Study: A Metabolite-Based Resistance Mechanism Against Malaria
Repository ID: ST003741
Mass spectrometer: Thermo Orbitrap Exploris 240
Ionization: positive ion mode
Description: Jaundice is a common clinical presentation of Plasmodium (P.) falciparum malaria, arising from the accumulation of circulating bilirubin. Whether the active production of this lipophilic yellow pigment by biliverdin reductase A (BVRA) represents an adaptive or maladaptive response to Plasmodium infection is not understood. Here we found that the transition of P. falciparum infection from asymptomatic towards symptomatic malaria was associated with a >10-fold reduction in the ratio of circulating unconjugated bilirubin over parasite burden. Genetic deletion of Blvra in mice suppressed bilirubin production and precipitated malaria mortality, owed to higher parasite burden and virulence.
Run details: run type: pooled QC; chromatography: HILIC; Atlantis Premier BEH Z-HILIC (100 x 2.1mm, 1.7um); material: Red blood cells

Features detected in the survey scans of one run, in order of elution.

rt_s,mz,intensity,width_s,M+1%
996,796.4733,4.4e5,24,-
996,894.3492,4.0e5,25,-
996,723.1442,3.6e5,11,-
996,850.4467,3.4e5,32,-
996,779.7912,3.4e5,8,-
996,889.4656,3.2e5,12,-
996,845.8282,2.7e5,14,-
996,848.1639,2.6e5,4,-
996,845.7721,2.3e5,5,-
996,723.1920,2.1e5,9,-
996,839.8862,2.0e5,11,-
996,801.2608,1.9e5,6,-
997,797.9989,6.2e5,5,-
997,839.2747,3.8e5,4,-
997,888.8208,3.3e5,6,-
997,843.2210,3.2e5,14,-
997,894.2900,2.6e5,22,-
997,756.2986,2.5e5,12,-
997,857.1675,2.1e5,7,-
997,795.5782,2.0e5,22,-
997,837.0517,1.9e5,6,-
997,802.8912,1.8e5,11,-
997,60.0442,1.3e5,44,-
998,842.2763,4.9e5,27,-
998,757.0004,4.5e5,17,-
998,890.2334,3.2e5,6,-
998,839.6635,2.6e5,21,-
998,844.1091,2.6e5,49,-
998,796.6841,2.1e5,16,-
998,757.6005,5.8e5,11,-
998,794.7357,5.3e5,9,-
998,892.4691,5.1e5,21,-
998,844.1644,4.9e5,18,-
998,888.2334,4.7e5,10,-
998,799.7345,3.9e5,18,-
998,848.1089,2.7e5,4,-
999,892.3513,6.5e5,7,-
999,844.7188,4.2e5,17,-
999,848.0501,4.0e5,8,-
999,795.9978,3.9e5,4,-
999,837.8846,3.6e5,9,-
999,895.8768,2.9e5,10,-
999,848.4970,2.8e5,11,-
999,898.8787,2.8e5,5,-
999,845.9393,2.7e5,12,158
999,886.3519,2.6e5,9,-
999,889.3495,2.2e5,9,-
999,886.5823,1.9e5,6,-
999,795.6847,1.9e5,14,-
1000,891.8219,6.2e5,16,39
1000,797.5801,5.9e5,9,-
1000,888.1732,5.0e5,10,-
1000,892.4110,5.0e5,6,-
1000,845.1083,4.3e5,23,51
1000,756.4500,4.0e5,6,-
1000,722.4291,3.9e5,10,-
1000,799.6836,3.8e5,38,-
1000,890.1751,3.6e5,16,-
1000,846.2184,3.4e5,11,86
1000,846.3862,3.3e5,11,-
1000,887.4092,3.0e5,16,-
1000,794.0499,2.9e5,18,-
1000,894.6421,2.8e5,12,-
1000,847.5505,2.6e5,14,82
1000,801.6274,2.4e5,17,-
1000,851.4392,2.3e5,10,-
1000,836.4407,1.7e5,8,-
1001,798.5255,6.2e5,12,-
1001,893.4094,5.4e5,24,-
1001,760.5979,3.9e5,9,-
1001,847.6067,3.5e5,6,-
1001,172.1328,3.4e5,188,-
1001,800.7352,3.4e5,18,-
1001,846.3292,2.8e5,17,112
1001,758.7007,2.5e5,10,-
1001,805.2581,2.4e5,6,-
1001,797.7368,2.3e5,6,-
1001,888.3476,2.2e5,7,-
1001,846.4423,2.2e5,14,-
1001,802.5765,2.1e5,6,-
1002,223.9886,6.4e5,8,-
1002,800.4197,6.4e5,11,-
1002,798.6312,6.0e5,9,-
1002,800.4712,5.6e5,14,-
1002,844.0541,5.6e5,16,-
1002,841.9980,5.4e5,6,-
1002,759.6507,5.3e5,10,-
1002,893.5858,5.2e5,16,-
1002,758.5501,5.0e5,14,-
1002,800.2612,4.6e5,8,-
1002,893.7620,4.1e5,11,-
1002,844.9966,4.1e5,34,-
1002,801.7873,3.6e5,15,-
1002,759.7490,3.5e5,14,-
1002,893.7025,3.2e5,21,-
1002,760.7492,3.2e5,6,-
1002,891.5864,3.0e5,25,-
1002,795.9458,2.9e5,17,-
1002,839.7205,2.8e5,18,-
1002,851.3833,2.8e5,7,-
1002,756.3496,2.5e5,7,-
1002,894.9353,2.3e5,12,-
1002,851.4965,2.2e5,13,-
1002,723.5253,2.2e5,10,-
1002,804.2586,2.1e5,12,-
1002,800.9438,2.1e5,7,-
1002,423.9543,1.9e5,6,-
1002,762.6975,1.8e5,11,-
1002,847.7187,1.7e5,10,-
1002,146.0296,1.7e5,6,-
1003,840.4985,6.5e5,8,-
1003,155.0299,6.3e5,9,-
1003,128.0190,5.7e5,10,-
1003,842.9431,5.5e5,17,-
1003,889.9973,5.1e5,17,-
1003,241.9993,4.8e5,7,-
1003,337.9689,3.5e5,7,-
1003,839.1652,3.4e5,6,-
1003,848.9404,3.4e5,11,64
1003,805.3648,3.3e5,7,-
1003,192.0614,2.6e5,8,-
1003,850.5024,2.2e5,10,-
1003,94.0448,2.1e5,7,-
1003,309.9739,1.8e5,6,-
1004,758.4496,6.6e5,9,-
1004,850.2237,4.5e5,8,-
1004,840.1082,4.5e5,4,-
1004,800.6821,4.4e5,13,-
1004,887.5233,4.3e5,11,-
1004,760.4481,4.2e5,11,-
1004,800.5772,3.9e5,15,-
1004,797.6318,3.5e5,18,-
1004,800.8396,3.4e5,10,78
1004,760.3484,3.3e5,18,-
1004,841.9437,3.2e5,20,-
1004,887.2907,3.2e5,19,-
1004,887.4656,3.1e5,6,-
1004,845.2193,3.1e5,23,-
1004,801.3115,2.9e5,13,-
1004,847.9956,2.9e5,13,-
1004,760.3990,2.9e5,23,-
1004,802.0498,2.1e5,7,-
1005,892.2921,6.3e5,15,-
1005,800.6307,5.6e5,8,-
1005,889.4073,4.4e5,9,-
1005,838.4405,3.9e5,6,-
1005,845.3308,3.4e5,16,-
1005,846.1634,3.3e5,14,-
1005,813.0036,3.0e5,6,-
1005,848.1632,2.9e5,13,-
1005,850.1673,2.9e5,18,-
1005,851.2716,2.6e5,11,-
1005,838.4967,2.5e5,28,-
1006,797.5267,6.5e5,7,-
1006,758.4993,4.8e5,11,-
1006,760.6490,3.8e5,10,-
1006,722.2383,3.7e5,18,-
1006,894.7609,3.6e5,9,-
1006,845.1631,3.5e5,18,-
1006,842.9980,3.4e5,14,-
1006,846.6082,2.4e5,18,-
1006,805.4218,2.3e5,16,-
1006,795.4191,2.3e5,15,-
1006,804.1025,2.1e5,4,-
1006,840.0513,2.0e5,16,-
1007,758.3000,6.5e5,11,-
1007,842.2203,5.4e5,6,-
1007,758.3498,5.0e5,20,-
1007,890.0558,4.7e5,11,-
1007,844.9412,4.2e5,35,-
1007,228.1953,4.0e5,171,-
1007,893.6445,3.7e5,17,-
1007,894.7014,3.6e5,18,-
1007,758.6501,3.4e5,13,-
1007,801.2598,3.1e5,7,-
1007,847.4410,2.8e5,21,-
1007,801.8917,2.7e5,6,-
1007,886.5249,2.3e5,14,-
1007,779.7914,2.2e5,6,-
1008,798.0518,6.3e5,28,-
1008,800.5245,5.5e5,14,-
1008,844.8863,4.6e5,18,-
1008,838.6658,4.1e5,6,-
1008,891.6440,3.3e5,21,-
1008,894.5836,3.3e5,29,-
1008,801.9452,3.2e5,10,-
1008,798.6834,2.6e5,11,-
1008,804.4177,2.6e5,8,-
1009,798.5784,5.7e5,25,-
1009,839.1091,3.7e5,6,-
1009,886.3514,2.7e5,9,-
1009,801.2065,2.1e5,6,-
1009,888.7615,1.6e5,17,-
1010,840.9437,5.6e5,18,-
1010,797.9471,4.7e5,31,-
1010,843.2199,2.9e5,41,-
1010,837.3316,2.2e5,13,-
1011,844.8317,5.0e5,6,-
1011,845.2746,3.4e5,9,-
1011,846.0505,3.1e5,14,-
1011,891.3533,3.1e5,10,-
1011,837.4970,2.8e5,6,-
1011,841.8341,5.6e5,8,148
1011,757.7012,3.8e5,6,-
1011,758.2496,3.4e5,11,-
1011,889.2327,3.1e5,14,-
1011,839.9974,2.5e5,6,-
1011,893.8774,2.4e5,37,-
1011,848.3279,2.4e5,9,-
1011,845.4946,2.2e5,11,79
1011,851.3843,1.4e5,5,-
1012,842.1110,5.3e5,7,-
1012,839.7765,3.6e5,9,-
1012,723.2403,2.9e5,13,-
1012,756.4505,2.6e5,8,-
1012,801.1019,1.4e5,12,-
1012,882.6319,1.1e5,7,-
1013,758.5999,3.4e5,29,-
1013,850.5580,3.1e5,12,-
1013,805.7406,3.0e5,5,-
1013,795.4731,2.8e5,17,-
1013,894.5248,2.7e5,47,-
1013,838.4426,2.2e5,18,-
1013,760.4487,2.0e5,6,-
1013,88.5562,1.9e5,35,-
1013,888.6438,1.7e5,7,-
1013,886.4082,1.4e5,6,-
1013,795.1563,1.4e5,11,-
1014,793.9978,4.0e5,7,-
1014,885.5213,3.7e5,38,-
1014,800.3665,3.6e5,26,-
1014,891.4096,3.4e5,7,-
1014,840.7213,3.3e5,23,-
1014,800.1549,2.9e5,33,-
1014,891.4680,2.8e5,16,-
1014,813.1091,2.3e5,12,-
1014,756.3506,2.2e5,6,-
1014,795.3141,1.9e5,7,-
1014,849.2180,1.3e5,8,-
1015,794.8936,3.3e5,9,-
1015,896.6408,2.9e5,10,-
1016,838.2201,4.6e5,6,-
1016,758.2002,3.9e5,7,-
1016,723.4301,3.7e5,10,-
1016,805.6877,3.3e5,18,-
1016,894.2311,3.2e5,18,-
1016,888.4090,3.0e5,31,-
1016,885.7989,3.0e5,19,-
1016,892.5271,2.4e5,25,-
1016,894.2902,2.2e5,7,-
1016,779.3354,1.9e5,14,-
1016,793.8412,1.5e5,7,-
1017,797.5270,6.6e5,17,-
1017,839.5548,4.6e5,6,-
1017,840.8882,3.7e5,13,-
1017,839.1084,3.4e5,7,-
1017,796.5262,2.7e5,16,-
1017,892.8813,2.6e5,4,-
1017,836.2749,2.2e5,6,-
1017,846.7178,2.1e5,7,-
1017,836.4967,1.5e5,11,113
1017,801.4711,1.4e5,8,-
1018,798.7903,2.9e5,10,-
1018,839.3869,2.7e5,12,-
1018,793.1559,2.6e5,6,-
1018,838.3868,2.6e5,14,-
1018,758.1006,2.3e5,6,-
1018,858.3371,2.3e5,15,-
1018,795.9457,2.1e5,13,-
1018,858.2258,2.0e5,17,-
1019,688.5012,4.0e5,6,-
1019,838.1652,3.1e5,24,-
1019,893.9958,3.0e5,12,-
1019,840.8323,2.8e5,17,-
1019,758.0513,2.5e5,7,-
1019,890.1155,2.4e5,28,-
1019,802.2606,2.3e5,11,-
1019,846.8292,2.3e5,27,88
1019,885.4648,2.3e5,21,-
1019,888.9391,2.1e5,18,-
1019,885.8535,2.1e5,21,-
1019,800.6829,1.8e5,8,-
1019,795.5776,1.7e5,11,-
1019,758.7002,1.6e5,9,-
1019,889.1727,1.4e5,6,-
1020,794.1558,3.2e5,14,-
1020,850.5029,3.2e5,14,-
1020,794.5249,2.8e5,17,-
1020,888.3509,2.6e5,27,-
1020,839.4429,2.5e5,32,109
1020,887.1723,2.4e5,22,-
1020,93.4883,2.2e5,40,-
1020,837.1073,2.2e5,18,-
1020,844.9964,2.1e5,17,-
1020,756.2994,1.8e5,12,-
1020,897.6998,1.7e5,9,-
1020,93.4636,1.7e5,40,-
1020,779.7903,1.6e5,6,-
1020,184.0730,1.4e5,37,-
1020,256.1750,1.1e5,8,-
1020,131.1176,9.7e4,10,-
1021,721.1919,5.2e5,21,-
1021,840.6659,4.8e5,15,-
1021,797.8946,3.9e5,12,-
1021,794.6300,3.5e5,16,-
1021,759.1002,3.4e5,18,-
1021,888.8806,3.1e5,8,-
1021,760.0982,2.9e5,7,-
1021,839.2782,2.8e5,28,-
1021,799.9967,2.8e5,29,-
1021,890.2924,2.5e5,9,-
1021,88.5679,2.2e5,38,-
1021,754.2971,1.8e5,10,-
1021,755.1985,1.7e5,17,-
1021,756.9501,1.5e5,4,-
1021,888.9989,1.5e5,7,-
1022,723.3352,4.6e5,20,-
1022,842.0540,3.8e5,12,-
1022,796.1054,3.7e5,6,-
1022,843.3313,3.7e5,9,-
1022,756.2501,2.7e5,12,-
1022,846.9953,2.4e5,26,-
1022,836.9972,2.0e5,6,-
1022,796.5783,2.0e5,10,-
1022,882.4654,1.7e5,12,-
1022,88.5504,1.3e5,30,-
1022,757.0016,5.0e5,6,-
1022,794.7358,3.9e5,8,-
1022,798.5780,3.5e5,11,-
1022,797.6844,3.4e5,11,-
1022,802.3127,3.3e5,17,-
1022,840.7756,3.3e5,24,-
1022,723.1441,3.1e5,14,-
1022,723.3831,2.7e5,30,-
1022,795.9995,2.6e5,19,-
1022,849.1074,2.0e5,6,-
1022,760.3999,1.6e5,8,-
1023,843.2747,4.3e5,13,-
1023,758.2007,2.9e5,17,-
1023,839.3349,2.8e5,8,-
1023,794.9989,2.7e5,11,-
1023,841.8886,2.7e5,39,-
1023,765.4036,2.6e5,17,-
1023,843.1644,2.5e5,20,-
1023,887.5857,2.4e5,15,-
1023,847.9411,2.1e5,9,-
1023,839.2257,2.1e5,6,-
1023,88.5738,2.1e5,32,-
1023,888.7033,1.8e5,16,-
1023,795.8926,1.8e5,12,-
1023,892.8785,1.4e5,6,-
1023,760.5991,1.3e5,7,-
1024,796.7374,4.6e5,22,67
1024,844.5515,4.4e5,20,-
1024,794.9464,4.0e5,28,-
1024,845.8848,2.4e5,6,-
1024,850.0014,2.0e5,9,-
1024,755.0988,1.9e5,15,-
1024,898.1120,1.9e5,8,-
1024,720.5715,1.6e5,6,-
1024,846.3284,1.4e5,6,-
1025,837.9972,3.8e5,6,-
1025,839.4993,2.9e5,6,-
1025,887.3484,2.8e5,23,-
1025,793.8940,2.5e5,6,-
1025,887.8199,1.7e5,7,-
1025,798.8415,1.4e5,21,-
1026,723.2869,5.1e5,7,-
1026,888.2911,4.0e5,14,-
1026,850.5591,3.0e5,16,-
1026,721.6207,2.2e5,15,-
1026,802.4178,1.9e5,12,-
1026,887.7041,1.8e5,8,-
1026,857.7690,1.8e5,7,-
1027,759.6011,4.9e5,52,-
1027,850.3919,4.1e5,28,-
1027,800.0498,3.1e5,20,-
1027,845.8277,3.1e5,7,-
1027,721.0484,2.7e5,17,-
1027,896.5826,2.4e5,6,-
1027,887.4662,1.9e5,12,-
1027,837.4965,1.7e5,13,-
1028,796.2107,5.5e5,10,-
1028,844.4953,4.6e5,8,-
1028,797.5797,4.3e5,11,-
1028,721.4783,4.1e5,12,-
1028,794.2092,4.1e5,6,-
1028,721.0964,3.7e5,6,-
1028,892.9394,3.3e5,38,-
1028,797.7901,3.2e5,18,-
1028,887.9381,3.1e5,19,-
1028,839.6659,3.0e5,14,100
1028,838.6090,2.9e5,19,99
1028,802.1553,2.8e5,9,-
1028,755.0483,2.3e5,7,-
1028,837.8859,2.2e5,5,-
1028,88.5621,2.2e5,41,-
1028,760.0477,2.1e5,9,-
1028,759.0495,2.0e5,9,-
1028,721.5735,1.8e5,8,-
